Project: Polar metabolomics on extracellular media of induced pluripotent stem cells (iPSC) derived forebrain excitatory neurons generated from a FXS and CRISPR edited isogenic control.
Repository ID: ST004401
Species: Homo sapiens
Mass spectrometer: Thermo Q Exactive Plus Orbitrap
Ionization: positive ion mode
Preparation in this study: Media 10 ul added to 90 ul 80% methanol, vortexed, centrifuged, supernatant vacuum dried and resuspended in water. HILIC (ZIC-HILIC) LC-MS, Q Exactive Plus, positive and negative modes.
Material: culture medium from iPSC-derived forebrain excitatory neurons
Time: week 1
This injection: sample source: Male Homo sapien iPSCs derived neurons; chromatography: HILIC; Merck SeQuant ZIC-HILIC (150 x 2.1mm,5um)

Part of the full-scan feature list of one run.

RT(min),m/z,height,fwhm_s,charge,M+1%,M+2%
11.12,220.916,4.0e4,16,-,-,-
11.12,162.076,2.6e4,28,-,-,-
11.12,252.977,2.4e4,10,-,-,-
11.12,169.072,2.2e4,9,-,-,-
11.12,236.947,2.2e4,10,-,-,-
11.12,119.093,2.0e4,22,-,-,-
11.15,401.869,5.1e4,18,-,-,-
11.15,417.846,4.9e4,19,-,-,-
11.15,213.123,2.6e4,29,-,-,-
11.15,196.133,2.5e4,22,-,-,-
11.15,195.138,2.3e4,7,-,-,-
11.15,223.119,2.3e4,16,-,-,-
11.15,188.107,2.2e4,10,-,-,-
11.17,142.939,3.4e5,13,-,-,-
11.17,244.023,8.8e4,25,-,-,-
11.17,209.128,3.6e4,111,-,-,-
11.17,204.994,2.8e4,7,-,-,-
11.17,98.985,2.3e4,34,-,-,-
11.17,203.107,2.2e4,9,-,-,-
11.17,150.066,2.2e4,16,-,-,-
11.19,131.086,4.2e5,270,-,-,-
11.19,221.008,6.0e4,25,-,-,-
11.19,322.946,4.3e4,18,-,-,-
11.19,134.081,3.3e4,36,-,-,-
11.19,358.233,3.3e4,28,-,-,-
11.19,212.081,2.9e4,6,-,-,-
11.19,315.908,2.4e4,6,-,-,-
11.19,429.278,2.2e4,22,-,-,-
11.19,132.056,1.9e4,7,-,-,-
11.22,319.879,4.1e4,6,-,-,-
11.22,236.985,4.0e4,25,-,-,-
11.22,303.902,4.0e4,6,-,-,-
11.22,284.870,3.8e4,25,-,-,-
11.22,182.118,2.4e4,22,-,-,-
11.22,199.930,2.3e4,7,-,-,-
11.22,242.175,2.0e4,7,-,-,-
11.24,164.920,2.3e5,13,-,-,-
11.24,224.979,1.5e5,10,-,-,-
11.24,240.956,9.9e4,9,-,-,-
11.24,118.083,7.8e4,9,-,-,-
